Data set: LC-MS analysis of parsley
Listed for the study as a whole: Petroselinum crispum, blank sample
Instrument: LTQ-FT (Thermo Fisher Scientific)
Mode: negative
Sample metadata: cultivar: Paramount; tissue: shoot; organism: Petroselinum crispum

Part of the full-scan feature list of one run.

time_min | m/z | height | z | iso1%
41.18 | 471.2451 | 6.8e4 | 1 | 20
41.18 | 365.1820 | 4.7e4 | 1 | 18
41.18 | 650.0464 | 2.0e4 | - | -
41.18 | 581.6220 | 1.9e4 | - | -
41.21 | 565.2505 | 4.2e4 | 1 | 26
41.25 | 503.1774 | 4.2e4 | 1 | 27
41.25 | 973.4500 | 2.3e4 | 1 | 43
41.25 | 971.4347 | 2.0e4 | 1 | 49
41.25 | 855.3870 | 1.8e4 | 1 | 36
41.29 | 723.1775 | 3.8e4 | 1 | 30
41.29 | 519.1148 | 3.4e4 | 1 | 25
41.29 | 485.2245 | 2.2e4 | 1 | 25
41.29 | 921.3246 | 2.0e4 | 1 | 50
41.32 | 631.2610 | 7.9e4 | 1 | 23
41.32 | 875.3189 | 7.3e4 | 1 | 35
41.32 | 385.1144 | 3.5e4 | 1 | 18
41.32 | 785.3451 | 2.2e4 | - | -
41.32 | 526.2301 | 1.9e4 | - | -
41.36 | 497.2242 | 3.2e4 | 1 | 26
41.36 | 613.2142 | 2.9e4 | 1 | 36
41.36 | 767.1679 | 1.8e4 | 1 | 36
41.39 | 715.2457 | 5.0e4 | 1 | 39
41.39 | 733.2195 | 2.3e4 | 1 | 30
41.42 | 823.1934 | 7.6e4 | 1 | 35
41.42 | 623.1982 | 3.0e4 | 1 | 26
41.42 | 750.1882 | 2.6e4 | 1 | 31
41.42 | 679.2820 | 2.4e4 | 1 | 41
41.42 | 874.3064 | 2.2e4 | - | -
41.46 | 959.3390 | 2.5e4 | 1 | 53
41.46 | 481.1929 | 2.1e4 | - | -
41.49 | 643.2246 | 7.2e4 | 1 | 29
41.49 | 841.2036 | 6.1e4 | 1 | 37
41.49 | 757.2560 | 4.7e4 | 1 | 41
41.49 | 829.2785 | 2.3e4 | 1 | 48
41.49 | 785.2504 | 2.2e4 | 1 | 37
41.52 | 338.0884 | 9.2e4 | 1 | 16
41.52 | 781.1463 | 4.2e4 | 1 | 30
41.52 | 325.0932 | 4.1e4 | - | -
41.52 | 737.2873 | 2.8e4 | 1 | 39
41.52 | 417.1769 | 2.8e4 | - | -
41.52 | 631.1882 | 2.5e4 | 1 | 31
41.52 | 581.6374 | 2.4e4 | - | -
41.52 | 526.2437 | 2.2e4 | - | -
41.52 | 650.0634 | 2.0e4 | - | -
41.52 | 791.2617 | 2.0e4 | 1 | 44
41.56 | 561.2193 | 5.3e4 | 1 | 27
41.56 | 487.1461 | 4.4e4 | 1 | 26
41.56 | 629.2089 | 3.9e4 | - | -
41.56 | 683.3132 | 2.8e4 | 1 | 43
41.56 | 963.4077 | 2.4e4 | 1 | 55
41.56 | 925.3931 | 2.2e4 | 1 | 51
41.56 | 1033.4336 | 2.0e4 | 1 | 61
41.56 | 903.3133 | 2.0e4 | 1 | 48
41.56 | 763.3395 | 2.0e4 | 1 | 43
41.56 | 843.2559 | 1.9e4 | 1 | 45
41.60 | 833.3446 | 9.0e4 | 1 | 40
41.60 | 754.2559 | 3.1e4 | 1 | 38
41.60 | 877.3346 | 3.1e4 | 1 | 45
41.60 | 373.1871 | 2.7e4 | 1 | 21
41.60 | 650.0339 | 2.3e4 | - | -
41.60 | 387.1664 | 2.1e4 | 1 | 20
41.63 | 741.2607 | 6.6e4 | 1 | 37
41.63 | 325.0932 | 6.3e4 | 1 | 17
41.63 | 873.3029 | 5.4e4 | - | -
41.63 | 807.3298 | 2.8e4 | 1 | 48
41.63 | 847.3237 | 2.6e4 | 1 | 44
41.63 | 761.2663 | 1.9e4 | 1 | 50
41.63 | 587.2350 | 1.8e4 | - | -
41.66 | 923.3763 | 5.5e4 | 1 | 37
41.66 | 607.2611 | 3.2e4 | 1 | 30
41.66 | 539.2349 | 3.1e4 | 1 | 21
41.66 | 927.3139 | 3.0e4 | 1 | 56
41.66 | 581.6213 | 2.4e4 | - | -
41.66 | 751.3399 | 2.1e4 | - | -
41.70 | 879.3867 | 5.4e4 | 1 | 49
41.70 | 581.5945 | 2.8e4 | - | -
41.70 | 335.1714 | 2.6e4 | - | -
41.70 | 526.2104 | 2.5e4 | - | -
41.70 | 797.3814 | 2.4e4 | - | -
41.70 | 800.2969 | 2.3e4 | 1 | 48
41.70 | 475.1726 | 2.0e4 | - | -
41.70 | 613.9079 | 2.0e4 | - | -
41.70 | 829.3530 | 1.9e4 | - | -
41.70 | 480.4541 | 1.8e4 | - | -
41.73 | 787.3025 | 7.5e4 | 1 | 36
41.73 | 875.3946 | 4.2e4 | 1 | 38
41.73 | 375.1663 | 3.1e4 | 1 | 21
41.73 | 723.3075 | 2.4e4 | 1 | 41
41.73 | 893.3660 | 2.0e4 | 1 | 37
41.76 | 969.4179 | 9.9e4 | 1 | 42
41.76 | 413.1851 | 9.5e4 | 1 | 16
41.76 | 973.3554 | 8.0e4 | 1 | 44
41.76 | 511.1463 | 5.5e4 | 1 | 27
41.76 | 855.3506 | 2.8e4 | 1 | 36
41.76 | 524.1992 | 2.4e4 | - | -
41.80 | 769.3498 | 9.5e4 | 1 | 35
41.80 | 799.3033 | 7.3e4 | 1 | 41
41.80 | 979.3662 | 3.8e4 | - | -
41.80 | 263.0928 | 3.3e4 | - | -
41.80 | 581.5817 | 2.0e4 | - | -
